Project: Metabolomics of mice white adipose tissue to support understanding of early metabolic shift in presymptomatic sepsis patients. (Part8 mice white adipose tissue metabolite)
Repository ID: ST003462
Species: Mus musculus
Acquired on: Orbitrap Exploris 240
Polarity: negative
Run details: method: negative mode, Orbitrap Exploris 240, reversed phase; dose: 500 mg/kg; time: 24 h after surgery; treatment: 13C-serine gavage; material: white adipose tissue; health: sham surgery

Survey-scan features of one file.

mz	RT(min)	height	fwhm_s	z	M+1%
229.902	5.11	4.2e4	28	-	-
227.905	5.12	5.6e4	7	-	-
202.072	5.13	9.2e4	3	-	-
189.870	5.13	8.5e4	25	-	-
248.904	5.13	8.1e4	25	-	-
347.098	5.13	4.6e4	3	-	-
346.056	5.14	1.1e5	4	-	-
293.885	5.14	9.9e4	25	-	-
255.822	5.14	9.3e4	25	-	-
226.901	5.14	6.2e4	25	-	-
425.958	5.14	5.3e4	3	-	-
171.879	5.14	4.9e4	24	-	-
260.024	5.14	4.4e4	3	-	-
157.863	5.14	3.3e4	25	-	-
259.816	5.15	3.2e4	25	-	-
265.890	5.17	5.2e4	25	-	-
218.997	5.18	4.8e4	3	-	-
203.002	5.18	3.9e4	3	-	-
182.046	5.19	1.3e5	3	-	-
482.790	5.19	7.2e4	26	-	-
209.834	5.20	1.7e5	25	-	-
197.808	5.20	1.0e5	25	-	-
242.888	5.20	6.8e4	25	-	-
285.853	5.20	5.4e4	24	-	-
204.981	5.21	1.3e5	4	-	-
285.909	5.21	4.7e4	54	-	-
185.875	5.21	3.7e4	25	-	-
182.897	5.23	1.0e5	26	-	-
328.828	5.23	7.6e4	26	-	-
133.907	5.24	8.8e4	10	-	-
476.776	5.24	5.4e4	25	-	-
212.882	5.24	4.2e4	25	-	-
169.907	5.25	3.5e4	25	-	-
340.854	5.25	3.3e4	27	-	-
231.871	5.26	1.1e5	27	-	-
279.996	5.26	4.8e4	3	-	-
142.051	5.26	3.7e4	3	-	-
239.903	5.27	1.8e5	105	-	-
338.859	5.27	1.0e5	27	-	-
133.907	5.27	9.2e4	15	-	-
494.790	5.27	8.3e4	27	-	-
656.715	5.27	8.2e4	25	1	27
303.913	5.27	7.3e4	25	-	-
554.720	5.27	5.7e4	26	-	-
98.907	5.27	4.2e4	18	-	-
466.793	5.27	3.8e4	26	-	-
203.844	5.27	3.7e4	15	-	-
191.932	5.27	3.1e4	35	-	-
123.902	5.28	1.4e5	27	-	-
187.873	5.28	1.2e5	25	-	-
153.913	5.28	9.3e4	25	-	-
230.843	5.28	5.9e4	25	-	-
352.854	5.28	5.0e4	25	-	-
295.882	5.28	3.5e4	16	-	-
420.841	5.28	3.1e4	21	-	-
238.875	5.30	1.4e5	25	-	-
213.873	5.30	8.8e4	25	-	-
123.878	5.31	1.1e5	25	-	-
223.902	5.31	1.0e5	25	-	-
228.846	5.31	8.0e4	25	-	-
244.029	5.31	7.8e4	3	-	-
122.894	5.31	6.0e4	25	-	-
136.903	5.31	4.6e4	18	-	-
533.774	5.32	4.7e4	25	-	-
337.861	5.33	4.0e4	26	-	-
427.991	5.34	9.6e4	3	-	-
407.934	5.34	8.4e4	3	-	-
417.962	5.34	7.1e4	3	-	-
382.993	5.34	6.7e4	3	-	-
397.061	5.34	5.5e4	3	-	-
360.072	5.34	4.2e4	3	-	-
131.035	5.36	5.4e4	3	-	-
233.012	5.37	1.6e5	3	-	-
172.830	5.38	8.1e4	27	-	-
206.997	5.38	7.4e4	3	-	-
472.834	5.38	3.9e4	20	-	-
556.719	5.38	3.8e4	25	-	-
375.843	5.38	3.5e4	49	-	-
312.095	5.39	9.2e4	3	-	-
188.093	5.39	4.3e4	3	-	-
390.954	5.39	4.3e4	3	-	-
400.983	5.39	3.9e4	3	-	-
201.889	5.40	1.1e5	25	-	-
91.912	5.40	7.2e4	26	-	-
168.836	5.41	9.4e4	27	-	-
203.906	5.41	6.3e4	11	-	-
243.890	5.41	5.3e4	25	-	-
174.829	5.41	3.8e4	26	-	-
325.833	5.41	3.5e4	24	-	-
326.830	5.42	1.9e5	26	1	15
172.868	5.42	1.8e5	27	-	-
187.861	5.42	1.5e5	27	-	-
183.848	5.42	1.4e5	13	-	-
153.900	5.42	1.2e5	27	-	-
189.858	5.42	1.1e5	13	-	-
197.890	5.42	1.1e5	26	-	-
138.907	5.42	9.3e4	28	-	-
185.845	5.42	8.0e4	13	-	-
316.801	5.42	6.6e4	25	-	-
163.929	5.42	6.1e4	26	-	-
521.774	5.42	5.4e4	25	-	-
318.798	5.42	4.6e4	12	-	-
466.817	5.42	4.2e4	21	-	-
159.916	5.42	3.9e4	12	-	-
298.835	5.42	3.9e4	25	-	-
242.852	5.42	3.9e4	25	-	-
404.846	5.42	3.8e4	20	-	-
349.836	5.42	3.7e4	20	-	-
304.909	5.42	3.4e4	17	-	-
199.887	5.42	3.3e4	14	-	-
170.833	5.44	1.5e5	48	-	-
144.067	5.44	1.1e5	3	-	-
297.827	5.44	5.9e4	26	-	-
288.989	5.44	4.7e4	3	-	-
246.965	5.44	3.9e4	26	-	-
195.874	5.44	3.5e4	20	-	-
159.897	5.44	3.4e4	20	-	-
203.886	5.45	7.1e4	24	-	-
278.960	5.45	5.2e4	3	-	-
267.848	5.45	5.2e4	25	-	-
223.840	5.45	3.9e4	25	-	-
235.858	5.45	3.5e4	17	-	-
257.819	5.46	9.9e4	26	-	-
145.881	5.46	3.5e4	25	-	-
148.879	5.47	1.2e5	25	-	-
165.844	5.47	6.9e4	25	-	-
283.856	5.47	6.5e4	24	-	-
233.861	5.47	5.7e4	22	-	-
155.897	5.47	3.8e4	20	-	-
219.863	5.48	1.9e5	25	-	-
177.957	5.48	1.9e5	27	-	-
167.928	5.48	1.8e5	25	-	-
129.867	5.48	1.4e5	25	-	-
213.915	5.48	9.8e4	25	-	-
144.923	5.48	9.6e4	25	-	-
157.899	5.48	8.7e4	9	-	-
195.811	5.48	8.6e4	25	-	-
224.895	5.48	7.2e4	14	-	-
279.906	5.48	6.5e4	24	-	-
119.908	5.48	6.2e4	5	-	-
234.924	5.48	5.4e4	25	-	-
169.925	5.48	5.1e4	23	-	-
289.934	5.48	4.3e4	25	-	-
210.879	5.48	3.8e4	4	-	-
253.919	5.48	3.6e4	22	-	-
101.934	5.48	3.6e4	4	-	-
173.876	5.48	3.2e4	24	-	-
192.993	5.50	8.6e4	21	-	-
158.908	5.50	6.0e4	42	-	-
91.004	5.50	5.6e4	142	-	-
416.847	5.50	4.6e4	54	-	-
134.875	5.50	3.1e4	25	-	-
315.049	5.51	1.6e5	5	-	-
548.133	5.51	1.4e5	4	-	-
265.023	5.51	6.8e4	5	-	-
252.997	5.51	4.0e4	4	-	-
453.954	5.51	3.6e4	5	-	-
305.020	5.51	3.3e4	4	-	-
580.911	5.51	3.3e4	5	-	-
464.985	5.51	3.2e4	4	-	-
634.288	5.52	1.8e5	3	-	-
229.937	5.52	1.7e5	3	-	-
255.044	5.52	1.6e5	3	-	-
457.146	5.52	1.4e5	4	-	-
143.952	5.52	1.3e5	3	-	-
591.107	5.52	1.2e5	4	-	-
185.947	5.52	1.1e5	3	-	-
718.230	5.52	8.9e4	3	-	-
299.919	5.52	8.6e4	7	-	-
449.172	5.52	8.6e4	3	-	-
175.942	5.52	7.8e4	5	-	-
141.936	5.52	6.8e4	3	-	-
508.009	5.52	6.7e4	3	-	-
118.993	5.52	6.6e4	7	-	-
186.934	5.52	6.1e4	3	-	-
473.988	5.52	5.9e4	4	-	-
346.007	5.52	5.6e4	3	-	-
199.007	5.52	5.3e4	5	-	-
465.954	5.52	5.3e4	3	-	-
343.007	5.52	4.9e4	3	-	-
205.035	5.52	3.9e4	3	-	-
271.059	5.52	3.9e4	3	-	-
142.944	5.52	3.9e4	3	-	-
128.035	5.52	3.5e4	10	-	-
87.009	5.52	3.3e4	30	-	-
570.285	5.53	1.8e5	3	-	-
662.158	5.53	1.7e5	3	-	-
304.079	5.53	1.6e5	3	-	-
240.109	5.53	1.4e5	3	-	-
486.180	5.53	1.3e5	3	-	-
460.214	5.53	1.3e5	3	-	-
305.989	5.53	1.1e5	4	-	-
316.057	5.53	1.1e5	4	-	-
262.018	5.53	1.1e5	4	-	-
157.931	5.53	1.1e5	3	-	-
335.042	5.53	1.1e5	4	-	-
640.253	5.53	1.0e5	3	-	-
306.028	5.53	9.5e4	4	-	-
309.984	5.53	9.4e4	4	-	-
302.080	5.53	8.6e4	3	-	-
458.152	5.53	8.1e4	3	-	-
295.999	5.53	7.5e4	3	-	-
301.988	5.53	7.3e4	3	-	-
684.279	5.53	6.9e4	3	-	-
290.057	5.53	6.5e4	3	-	-
189.940	5.53	5.9e4	3	-	-
344.006	5.53	5.4e4	3	-	-
274.062	5.53	5.2e4	3	-	-
191.020	5.53	3.8e4	5	-	-
180.034	5.53	3.3e4	7	-	-
203.074	5.53	3.1e4	11	-	-
488.159	5.53	3.1e4	3	-	-
320.013	5.53	3.1e4	3	-	-
321.001	5.54	1.8e5	4	-	-
376.011	5.54	1.8e5	5	1	10
386.040	5.54	1.6e5	5	-	-
331.030	5.54	1.4e5	4	-	-
325.014	5.54	1.1e5	5	-	-
433.133	5.54	9.7e4	3	-	-
272.048	5.54	8.0e4	3	-	-
322.998	5.54	7.1e4	3	-	-
399.172	5.54	7.1e4	3	-	-
448.010	5.54	4.6e4	3	-	-
334.097	5.54	4.4e4	4	-	-
442.156	5.54	4.2e4	3	-	-
531.970	5.54	4.2e4	5	-	-
324.065	5.54	4.1e4	3	-	-
590.101	5.54	3.7e4	3	-	-
264.015	5.54	3.6e4	3	-	-
367.027	5.54	3.5e4	4	-	-
316.038	5.55	1.8e5	3	-	-
309.013	5.55	1.8e5	5	-	-
463.982	5.55	1.6e5	5	-	-
168.030	5.55	1.5e5	3	-	-
298.984	5.55	1.2e5	5	-	-
431.038	5.55	9.7e4	3	-	-
330.022	5.55	9.0e4	5	-	-
557.155	5.55	8.2e4	3	-	-
386.005	5.55	8.1e4	3	-	-
375.977	5.55	7.9e4	4	-	-
375.003	5.55	6.8e4	3	-	-
334.961	5.55	5.9e4	5	-	-
319.993	5.55	5.2e4	5	-	-
465.983	5.55	4.0e4	5	-	-
365.948	5.55	3.6e4	3	-	-
306.010	5.55	3.2e4	3	-	-
233.013	5.56	1.7e5	3	-	-
256.955	5.56	1.2e5	26	-	-
339.838	5.56	8.1e4	11	-	-
504.106	5.56	7.7e4	3	-	-
289.945	5.57	1.1e5	3	-	-
265.004	5.57	1.1e5	3	-	-
376.981	5.57	1.1e5	3	-	-
467.933	5.57	1.0e5	3	-	-
134.988	5.57	9.9e4	25	-	-
288.937	5.57	9.7e4	3	-	-
291.942	5.57	7.7e4	3	-	-
455.933	5.57	6.6e4	3	-	-
366.952	5.57	5.9e4	2	-	-
254.976	5.57	5.8e4	3	-	-
300.963	5.57	5.6e4	3	-	-
228.960	5.57	3.5e4	12	-	-
341.835	5.57	3.4e4	7	-	-
123.902	5.60	1.1e5	7	-	-
155.897	5.60	4.0e4	12	-	-
141.913	5.61	4.2e4	14	-	-
109.029	5.64	6.4e4	4	-	-
216.981	5.65	5.1e4	3	-	-
293.114	5.66	5.3e4	3	-	-
267.848	5.66	4.8e4	55	-	-
408.789	5.66	3.1e4	51	-	-
298.835	5.67	4.7e4	24	-	-
317.973	5.69	4.3e4	3	-	-
223.840	5.69	4.0e4	13	-	-
217.119	5.70	9.8e4	3	-	-
275.880	5.70	7.2e4	74	-	-
221.842	5.71	1.8e5	73	-	-
238.969	5.72	1.6e5	4	-	-
123.878	5.72	9.8e4	65	-	-
199.899	5.72	9.4e4	15	-	-
195.811	5.72	9.2e4	14	-	-
119.908	5.72	7.6e4	4	-	-
165.844	5.72	6.9e4	12	-	-
240.872	5.72	4.8e4	12	-	-
145.881	5.72	3.2e4	8	-	-
275.918	5.72	3.1e4	23	-	-
219.863	5.73	1.8e5	13	-	-
187.873	5.73	1.1e5	12	-	-
197.808	5.73	1.0e5	14	-	-
189.870	5.73	7.2e4	12	-	-
226.900	5.73	6.5e4	13	-	-
230.843	5.73	6.4e4	12	-	-
199.805	5.73	5.6e4	14	-	-
129.867	5.75	1.6e5	13	-	-
85.947	5.75	7.2e4	6	-	-
265.890	5.75	4.7e4	10	-	-
150.876	5.75	4.1e4	12	-	-
203.844	5.75	4.1e4	12	-	-
171.879	5.75	3.8e4	12	-	-
163.897	5.75	3.1e4	7	-	-
217.018	5.76	1.7e5	3	-	-
246.965	5.76	4.3e4	63	-	-
496.790	5.76	3.8e4	27	-	-
126.874	5.76	3.1e4	13	-	-
261.007	5.78	1.7e5	3	-	-
210.885	5.78	5.6e4	13	-	-
378.945	5.79	8.6e4	3	-	-
258.146	5.79	6.4e4	3	-	-
301.026	5.79	4.0e4	2	-	-
307.999	5.80	1.8e5	3	-	-
490.126	5.80	1.7e5	3	-	-
272.024	5.80	1.3e5	3	-	-
288.067	5.80	1.2e5	3	-	-
417.953	5.80	1.1e5	3	-	-
318.029	5.80	1.1e5	3	-	-
329.998	5.80	8.6e4	3	-	-
304.996	5.80	7.7e4	3	-	-
286.091	5.80	7.1e4	3	-	-
380.942	5.80	6.9e4	3	-	-
407.924	5.80	6.4e4	3	-	-
385.008	5.80	5.7e4	3	-	-
365.974	5.80	5.7e4	3	-	-
269.020	5.80	5.0e4	3	-	-
386.016	5.80	4.9e4	3	-	-
402.980	5.80	4.7e4	3	-	-
367.003	5.80	3.6e4	3	-	-
216.981	5.80	3.1e4	3	-	-
98.907	5.81	4.7e4	26	-	-
382.100	5.81	4.2e4	3	-	-
187.109	5.84	3.7e4	3	-	-
724.703	5.85	3.3e4	24	-	-
123.902	5.86	1.4e5	88	-	-
133.907	5.86	9.9e4	4	-	-
511.793	5.86	9.8e4	40	1	26
201.125	5.87	1.8e5	3	-	-
223.902	5.87	1.1e5	40	-	-
119.907	5.87	9.6e4	4	-	-
656.715	5.87	8.6e4	10	1	27
252.916	5.87	8.6e4	23	-	-
153.913	5.87	7.3e4	24	-	-
465.787	5.87	7.2e4	39	-	-
242.887	5.87	7.1e4	13	-	-
122.894	5.87	5.2e4	52	-	-
237.931	5.87	3.7e4	10	-	-
134.895	5.87	3.7e4	4	-	-
115.921	5.87	3.5e4	17	-	-
498.785	5.87	3.5e4	38	-	-
611.717	5.87	3.4e4	26	-	-
200.986	5.88	1.2e5	3	-	-
231.135	5.89	9.1e4	3	-	-
163.929	5.89	8.6e4	23	-	-
453.787	5.89	6.3e4	52	-	-
466.793	5.92	3.5e4	41	-	-
263.866	5.92	3.5e4	36	-	-
340.836	5.93	3.8e4	25	-	-
213.873	5.95	9.6e4	22	-	-
283.856	5.95	6.7e4	20	-	-
309.857	5.95	4.2e4	34	-	-
272.887	5.95	4.1e4	3	-	-
173.876	5.95	3.3e4	59	-	-
308.966	5.96	1.1e5	3	-	-
173.991	5.96	6.3e4	3	-	-
215.997	5.96	5.0e4	3	-	-
79.957	5.96	4.5e4	4	-	-
136.902	5.96	3.9e4	70	-	-
197.808	5.98	1.2e5	15	-	-
255.822	5.98	1.1e5	34	-	-
228.846	5.98	1.1e5	15	-	-
257.819	5.98	1.1e5	47	-	-
195.811	5.98	1.0e5	19	-	-
165.844	5.98	7.6e4	21	-	-
230.843	5.98	6.8e4	52	-	-
119.908	5.98	6.6e4	4	-	-
185.875	5.98	5.8e4	16	-	-
143.884	5.98	5.5e4	19	-	-
285.853	5.98	5.5e4	6	-	-
269.877	5.98	3.7e4	4	-	-
93.909	5.98	3.1e4	76	-	-
259.130	5.99	1.1e5	3	-	-
259.816	5.99	3.6e4	34	-	-
265.851	6.00	8.3e4	57	-	-
231.871	6.01	1.1e5	79	-	-
361.999	6.01	8.6e4	3	-	-
363.996	6.01	4.4e4	3	-	-
158.847	6.01	3.6e4	10	-	-
227.104	6.02	5.4e4	3	-	-
582.192	6.03	1.8e5	3	-	-
227.997	6.03	1.1e5	3	-	-
129.056	6.06	1.5e5	3	-	-
251.104	6.07	6.9e4	3	-	-
319.984	6.07	4.6e4	4	-	-
309.955	6.07	4.0e4	4	-	-
274.986	6.07	3.2e4	3	-	-
238.875	6.08	1.5e5	63	-	-
133.907	6.10	1.2e5	18	-	-
230.997	6.10	1.1e5	3	-	-
171.012	6.10	1.0e5	4	-	-
91.912	6.10	8.3e4	76	-	-
236.929	6.10	6.9e4	101	-	-
102.934	6.10	6.4e4	105	-	-
